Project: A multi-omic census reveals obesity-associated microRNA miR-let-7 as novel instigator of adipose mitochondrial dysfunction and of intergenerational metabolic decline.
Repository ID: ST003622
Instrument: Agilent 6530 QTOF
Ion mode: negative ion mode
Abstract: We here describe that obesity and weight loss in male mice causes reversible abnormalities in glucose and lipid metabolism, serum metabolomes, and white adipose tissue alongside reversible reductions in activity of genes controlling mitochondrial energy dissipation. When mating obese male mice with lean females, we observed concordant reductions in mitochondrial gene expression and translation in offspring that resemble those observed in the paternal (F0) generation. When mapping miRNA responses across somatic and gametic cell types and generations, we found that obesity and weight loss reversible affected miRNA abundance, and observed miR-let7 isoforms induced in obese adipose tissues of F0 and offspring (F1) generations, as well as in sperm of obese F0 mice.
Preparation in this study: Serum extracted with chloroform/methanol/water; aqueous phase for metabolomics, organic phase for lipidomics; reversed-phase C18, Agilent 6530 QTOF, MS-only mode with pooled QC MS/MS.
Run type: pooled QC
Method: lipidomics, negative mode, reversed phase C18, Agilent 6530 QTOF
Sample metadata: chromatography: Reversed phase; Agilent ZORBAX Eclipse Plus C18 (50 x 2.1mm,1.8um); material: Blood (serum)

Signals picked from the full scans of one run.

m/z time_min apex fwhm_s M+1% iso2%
978.521 3.60 1.3e3 6 54 -
219.007 3.61 1.2e3 41 - -
241.218 3.62 2.1e3 6 - -
358.998 3.64 1.4e3 9 - -
181.076 3.64 1.2e3 4 - -
630.477 3.64 3.1e3 6 38 -
423.312 3.64 1.9e3 6 30 -
226.983 3.65 1.2e3 50 - -
357.282 3.66 3.2e3 6 31 -
423.315 3.67 2.0e3 5 29 -
448.175 3.67 1.1e3 8 - -
203.030 3.68 1.1e3 6 - -
422.142 3.68 1.9e3 25 - -
283.037 3.68 1.4e3 4 - -
490.281 3.68 1.1e3 14 - -
224.028 3.69 3.0e3 116 - -
677.437 3.69 2.0e3 6 50 -
197.053 3.69 1.9e3 22 - -
241.219 3.69 1.7e3 38 - -
277.188 3.70 1.8e3 21 - -
792.546 3.70 1.5e3 4 67 -
179.060 3.70 1.4e3 12 - -
693.279 3.71 2.6e3 5 32 -
769.265 3.71 1.7e3 5 41 -
669.461 3.71 1.5e3 4 - -
463.249 3.71 1.2e3 4 - -
507.290 3.71 1.1e3 4 - -
605.261 3.72 3.0e3 6 32 -
753.524 3.72 2.4e3 4 47 -
351.253 3.72 2.0e3 7 - -
291.202 3.72 2.0e3 29 - -
669.452 3.72 1.8e3 5 - -
501.244 3.72 1.6e3 6 - -
775.283 3.72 1.5e3 5 44 -
202.033 3.72 1.4e3 11 - -
341.227 3.72 1.4e3 4 - -
851.268 3.72 1.4e3 5 48 -
835.536 3.72 1.4e3 3 66 -
423.142 3.72 1.2e3 5 - -
515.259 3.72 1.2e3 5 - -
433.255 3.72 1.2e3 6 - -
368.245 3.73 3.0e3 5 - -
395.279 3.73 1.7e3 6 - -
835.528 3.73 1.3e3 3 67 -
269.090 3.73 1.3e3 16 - -
379.255 3.73 1.2e3 5 - -
687.262 3.73 3.0e3 6 - -
239.093 3.73 3.0e3 12 - -
612.466 3.73 2.6e3 8 46 -
381.242 3.73 2.3e3 7 - -
831.512 3.73 1.5e3 7 - -
340.127 3.73 1.3e3 22 - -
373.020 3.73 1.3e3 3 - -
341.221 3.73 1.1e3 4 - -
397.228 3.74 1.7e3 14 - -
305.222 3.75 1.8e3 7 - -
533.310 3.75 1.8e3 5 - -
283.037 3.75 1.5e3 15 - -
253.037 3.75 1.1e3 7 - -
291.009 3.76 1.8e3 9 - -
130.946 3.76 1.5e3 33 - -
311.172 3.76 1.3e3 10 - -
285.182 3.76 1.2e3 9 - -
475.211 3.76 1.2e3 10 - -
321.005 3.76 1.1e3 9 - -
333.281 3.77 2.8e3 8 - -
227.130 3.77 1.8e3 4 - -
583.401 3.77 1.5e3 5 46 -
101.007 3.78 1.8e3 4 - -
425.308 3.78 3.1e3 3 34 -
645.509 3.78 2.9e3 5 54 -
101.936 3.78 1.7e3 52 - -
181.072 3.78 1.6e3 20 - -
423.149 3.78 1.5e3 6 - -
794.559 3.78 1.2e3 7 - -
855.505 3.79 2.2e3 11 - -
1004.541 3.79 1.6e3 11 53 -
703.005 3.79 1.3e3 35 - -
335.036 3.79 1.2e3 11 - -
389.293 3.80 2.3e3 466 - -
376.106 3.80 1.8e3 5 - -
792.580 3.80 1.5e3 7 57 -
155.004 3.81 1.7e3 5 - -
778.514 3.82 2.3e3 5 56 -
856.518 3.83 1.1e3 12 - -
223.140 3.83 1.4e3 3 - -
673.449 3.84 1.3e3 8 43 -
555.293 3.85 1.6e3 5 33 -
300.012 3.85 1.2e3 25 - -
233.031 3.86 1.5e3 4 - -
397.225 3.87 1.5e3 2 - -
752.474 3.87 1.2e3 8 51 -
807.505 3.88 2.8e3 5 54 19
457.000 3.88 1.2e3 4 - -
227.206 3.89 1.2e3 3 - -
715.036 3.89 1.2e3 21 - -
817.503 3.90 1.4e3 7 - -
831.505 3.90 1.3e3 15 61 -
657.363 3.90 1.1e3 5 53 -
633.396 3.90 1.1e3 6 - -
203.031 3.91 1.1e3 13 - -
685.395 3.92 1.8e3 5 - -
606.366 3.92 1.6e3 4 - -
321.005 3.92 1.3e3 10 - -
158.939 3.92 1.2e3 5 - -
475.213 3.92 1.1e3 2 - -
714.504 3.92 2.7e3 7 57 -
1428.819 3.92 1.2e3 6 70 -
374.995 3.93 1.8e3 53 - -
285.184 3.93 1.1e3 6 - -
633.036 3.94 1.9e3 51 - -
422.138 3.94 1.7e3 9 - -
253.035 3.94 1.2e3 10 - -
865.503 3.94 1.2e3 9 - -
738.508 3.95 2.5e3 9 58 -
762.509 3.95 2.5e3 7 46 -
874.590 3.96 3.0e3 5 58 29
359.296 3.96 1.9e3 5 33 -
709.021 3.96 1.9e3 77 - -
277.190 3.96 1.3e3 4 - -
882.522 3.96 1.2e3 3 - -
146.973 3.96 1.2e3 10 - -
373.015 3.97 2.0e3 42 - -
130.947 3.97 1.8e3 42 - -
233.030 3.97 1.7e3 11 - -
209.008 3.97 1.4e3 35 - -
313.083 3.98 2.6e3 5 - -
225.063 3.98 2.5e3 3 - -
423.151 3.98 1.4e3 3 - -
793.167 3.98 1.1e3 5 70 104
551.033 3.99 2.7e3 52 23 -
165.044 3.99 2.1e3 5 - -
240.067 3.99 1.7e3 4 - -
241.064 3.99 1.3e3 3 - -
283.041 3.99 1.3e3 5 - -
388.032 4.00 1.4e3 47 - -
901.545 4.01 1.9e3 7 53 -
335.038 4.01 1.3e3 17 - -
221.009 4.01 1.2e3 11 - -
373.019 4.02 1.8e3 3 - -
815.553 4.02 1.2e3 5 - -
655.424 4.02 2.2e3 6 - -
223.144 4.02 1.4e3 6 - -
138.023 4.03 1.8e3 77 - -
233.034 4.03 1.4e3 4 - -
475.211 4.03 1.4e3 6 - -
762.540 4.03 1.2e3 2 - -
423.145 4.04 1.6e3 5 - -
160.978 4.04 1.1e3 21 - -
626.484 4.05 2.0e3 8 49 -
666.471 4.06 3.2e3 7 37 23
740.524 4.06 2.5e3 8 51 -
155.003 4.06 1.5e3 13 - -
703.005 4.06 1.3e3 41 - -
997.524 4.07 1.7e3 5 58 -
1079.520 4.07 1.2e3 7 46 -
269.096 4.07 1.1e3 3 - -
1081.699 4.08 2.6e3 6 58 23
788.524 4.08 2.1e3 9 69 -
719.491 4.08 1.4e3 4 38 -
146.974 4.10 1.7e3 7 - -
423.328 4.11 2.3e3 6 35 -
335.296 4.11 2.2e3 5 34 -
646.507 4.11 1.3e3 8 45 -
118.972 4.11 1.1e3 32 - -
423.330 4.12 2.8e3 7 29 -
686.520 4.12 2.5e3 9 62 -
963.527 4.12 1.4e3 6 79 -
421.159 4.12 3.2e3 77 - -
918.611 4.12 3.1e3 5 51 26
1037.489 4.12 2.0e3 6 - -
1079.677 4.12 1.5e3 6 65 -
1103.524 4.13 2.6e3 7 67 -
1015.507 4.13 2.3e3 5 61 -
1225.740 4.13 2.2e3 6 70 35
894.581 4.13 1.5e3 6 54 66
1185.530 4.13 1.5e3 6 66 -
1103.531 4.14 2.4e3 7 73 -
1119.493 4.14 2.1e3 5 51 -
397.334 4.14 1.9e3 31 33 -
423.148 4.14 1.7e3 19 - -
1079.684 4.14 1.5e3 7 63 -
761.567 4.15 2.1e3 2 - -
1038.496 4.15 1.3e3 6 55 -
219.008 4.15 1.1e3 7 - -
311.171 4.16 1.5e3 19 - -
684.485 4.17 1.8e3 6 - -
718.545 4.17 1.8e3 5 - -
267.235 4.17 1.1e3 40 - -
203.032 4.17 1.1e3 12 - -
155.004 4.17 2.0e3 29 - -
795.519 4.17 1.4e3 13 - -
241.221 4.17 1.1e3 9 - -
253.033 4.18 1.5e3 9 - -
375.180 4.19 1.3e3 25 - -
917.549 4.19 1.3e3 3 - -
923.584 4.20 3.3e3 7 65 -
225.007 4.20 2.1e3 10 - -
685.520 4.20 1.4e3 5 - -
819.522 4.20 1.4e3 11 67 -
209.006 4.20 1.2e3 20 - -
1005.577 4.21 1.4e3 6 64 -
716.523 4.21 1.2e3 12 - -
381.229 4.21 1.2e3 7 - -
352.216 4.21 1.1e3 34 - -
999.572 4.21 1.1e3 7 68 -
1001.610 4.21 3.3e3 6 60 -
941.537 4.21 3.0e3 14 62 26
461.364 4.22 3.1e3 6 - -
462.369 4.23 1.9e3 5 - -
950.610 4.23 1.1e3 6 - -
309.279 4.24 1.3e3 4 - -
283.038 4.25 1.4e3 10 - -
337.233 4.26 2.0e3 9 - -
1003.618 4.26 1.1e3 6 57 -
1047.545 4.26 2.0e3 4 - -
253.033 4.26 1.5e3 5 - -
1129.543 4.26 1.4e3 6 70 -
1063.509 4.26 1.2e3 9 57 -
482.154 4.26 1.1e3 28 - -
907.535 4.27 3.0e3 6 55 30
401.137 4.27 1.6e3 38 - -
827.512 4.27 1.4e3 6 - -
285.184 4.27 1.3e3 14 - -
890.623 4.27 1.2e3 9 - -
911.576 4.27 1.1e3 8 - -
171.097 4.28 1.3e3 7 - -
1145.508 4.28 1.1e3 7 65 -
319.230 4.28 1.1e3 4 - -
277.187 4.29 2.1e3 36 - -
829.566 4.29 2.0e3 7 67 -
712.536 4.29 1.5e3 7 - -
377.096 4.29 1.2e3 15 - -
422.139 4.30 2.3e3 29 - -
151.002 4.30 1.5e3 76 - -
482.151 4.30 1.4e3 4 - -
467.310 4.30 1.2e3 11 - -
779.589 4.31 1.6e3 7 53 -
373.018 4.31 1.5e3 4 - -
495.371 4.31 1.4e3 4 39 -
911.567 4.31 1.4e3 8 - -
613.483 4.31 1.3e3 6 - -
375.182 4.31 1.3e3 7 - -
793.508 4.31 1.2e3 4 - -
862.553 4.31 1.2e3 5 - -
217.126 4.31 1.8e3 12 - -
629.501 4.31 1.6e3 7 - -
155.030 4.31 1.1e3 2 - -
769.504 4.32 1.8e3 6 55 -
495.365 4.32 1.5e3 6 - -
887.598 4.32 1.4e3 2 - -
241.217 4.33 1.2e3 2 - -
341.113 4.34 3.1e3 36 - -
777.575 4.34 2.9e3 6 49 -
847.536 4.34 2.6e3 6 57 -
335.037 4.34 1.6e3 31 - -
878.619 4.34 1.4e3 6 - -
253.038 4.34 1.3e3 6 - -
628.498 4.35 2.8e3 8 - -
403.123 4.35 1.3e3 79 - -
589.451 4.35 1.3e3 3 - -
466.312 4.36 2.3e3 15 - -
337.235 4.36 1.8e3 4 - -
195.087 4.37 1.3e3 27 - -
160.977 4.38 1.3e3 30 - -
219.009 4.38 1.1e3 5 - -
917.541 4.39 1.6e3 8 59 -
269.089 4.39 1.2e3 7 - -
280.982 4.39 1.1e3 8 - -
197.965 4.41 2.0e3 86 - -
736.514 4.41 1.5e3 5 61 46
772.525 4.41 1.3e3 4 - -
742.539 4.41 2.2e3 7 54 -
867.547 4.41 1.1e3 9 87 -
423.145 4.42 1.4e3 3 - -
715.039 4.42 1.2e3 14 - -
621.002 4.43 1.5e3 76 - -
771.526 4.44 2.6e3 9 42 -
721.503 4.44 2.1e3 5 44 -
767.539 4.44 1.6e3 13 - -
795.554 4.45 3.2e3 6 49 23
874.582 4.45 1.9e3 6 66 -
773.537 4.45 1.5e3 6 - -
158.939 4.45 1.1e3 3 - -
822.594 4.46 3.0e3 6 58 -
627.019 4.46 2.6e3 77 23 -
393.301 4.46 2.1e3 8 25 -
785.578 4.46 1.3e3 8 - -
791.021 4.46 1.1e3 20 - -
892.550 4.46 1.1e3 6 75 -
482.149 4.46 1.1e3 6 - -
766.539 4.46 2.0e3 13 - -
791.542 4.46 1.9e3 5 - -
225.012 4.46 1.7e3 5 - -
359.000 4.46 1.4e3 28 - -
816.559 4.47 1.6e3 5 55 -
146.972 4.47 1.4e3 11 - -
101.004 4.48 2.0e3 14 - -
203.028 4.48 1.1e3 3 - -
660.486 4.48 1.1e3 4 - -
233.033 4.49 1.8e3 13 - -
397.335 4.49 1.3e3 5 - -
315.084 4.50 1.1e3 2 - -
285.185 4.50 1.1e3 4 - -
241.064 4.50 1.3e3 6 - -
288.013 4.50 1.1e3 3 - -
913.582 4.51 2.4e3 5 60 -
423.147 4.51 1.4e3 2 - -
712.921 4.51 1.4e3 6 87 -
195.086 4.52 1.3e3 2 - -
869.553 4.52 1.2e3 8 - -
867.182 4.52 1.2e3 5 70 105
291.011 4.53 2.8e3 29 - -
373.015 4.53 2.1e3 14 - -
337.232 4.53 2.0e3 16 - -
209.008 4.53 1.6e3 16 - -
284.270 4.53 1.6e3 37 - -
285.182 4.53 1.5e3 17 - -
297.078 4.53 1.2e3 7 - -
321.006 4.53 1.1e3 6 - -
240.068 4.54 2.2e3 4 - -
870.550 4.54 1.9e3 8 - -
756.563 4.54 1.6e3 7 63 -
455.015 4.54 1.3e3 19 - -
134.049 4.54 1.1e3 75 - -
464.017 4.54 1.1e3 46 - -
181.073 4.55 2.1e3 38 - -
423.143 4.55 1.3e3 2 - -
422.137 4.56 2.4e3 13 - -
197.052 4.56 2.3e3 51 - -
419.316 4.56 1.7e3 6 - -
388.033 4.56 1.6e3 33 - -
417.038 4.56 1.2e3 10 - -
482.156 4.56 1.1e3 18 - -
253.145 4.56 1.1e3 6 - -
1171.591 4.56 1.1e3 6 55 -
221.014 4.56 1.1e3 3 - -
89.027 4.57 3.1e3 11 - -
1089.593 4.57 1.9e3 5 64 -
285.186 4.57 1.8e3 4 - -
1083.575 4.57 1.7e3 5 64 -
475.212 4.57 1.7e3 32 - -
203.032 4.57 1.3e3 7 - -
696.541 4.57 1.3e3 8 - -
160.063 4.57 1.1e3 26 - -
1007.592 4.58 3.2e3 5 51 23
919.570 4.58 2.8e3 6 73 -
1001.570 4.58 2.2e3 7 71 33
375.181 4.58 1.9e3 7 - -
253.036 4.58 1.7e3 3 - -
462.366 4.58 1.3e3 4 - -
335.221 4.58 1.1e3 7 - -
737.539 4.59 2.8e3 6 61 67
860.597 4.59 2.4e3 4 - -
813.548 4.59 2.1e3 8 - -
411.353 4.59 1.3e3 15 - -
179.059 4.60 2.2e3 43 - -
225.007 4.60 2.1e3 6 - -
792.531 4.60 1.9e3 5 47 -
1330.062 4.60 1.7e3 3 77 37
1025.557 4.60 1.6e3 5 - -
219.010 4.60 1.2e3 14 - -
558.460 4.60 1.2e3 13 - -
744.561 4.61 2.7e3 4 49 -
684.542 4.61 2.4e3 4 44 -
774.542 4.61 1.7e3 6 - -
411.348 4.61 1.3e3 4 - -
217.125 4.62 1.7e3 5 - -
555.442 4.62 1.5e3 20 44 -
288.020 4.62 1.3e3 7 - -
520.909 4.62 1.3e3 7 - -
792.860 4.62 1.2e3 35 - -
776.584 4.63 2.0e3 10 - -
798.538 4.63 1.8e3 6 68 -
1256.003 4.63 1.4e3 3 79 65
1588.111 4.63 1.4e3 4 93 53
155.028 4.63 1.1e3 3 - -
1021.525 4.65 1.8e3 6 54 -
224.026 4.65 1.7e3 4 - -
983.526 4.65 1.7e3 7 - -
297.087 4.65 1.2e3 4 - -
1051.564 4.65 1.9e3 7 - -
1148.529 4.65 1.6e3 9 47 -
455.114 4.65 1.2e3 5 - -
1044.542 4.66 2.0e3 8 - -
454.120 4.67 2.5e3 15 - -
779.562 4.67 2.2e3 5 41 -
1213.558 4.67 1.6e3 9 - -
441.252 4.67 1.3e3 10 - -
984.522 4.67 1.1e3 7 - -
1147.525 4.68 2.4e3 9 - -
991.555 4.68 1.2e3 7 - -
806.597 4.69 2.3e3 8 55 -
997.562 4.70 1.6e3 10 - -
777.557 4.70 2.9e3 7 45 -
983.010 4.70 1.3e3 84 - -
395.246 4.70 1.1e3 5 - -
239.092 4.71 3.0e3 12 - -
764.547 4.71 2.9e3 8 52 -
1132.560 4.71 2.5e3 9 - -
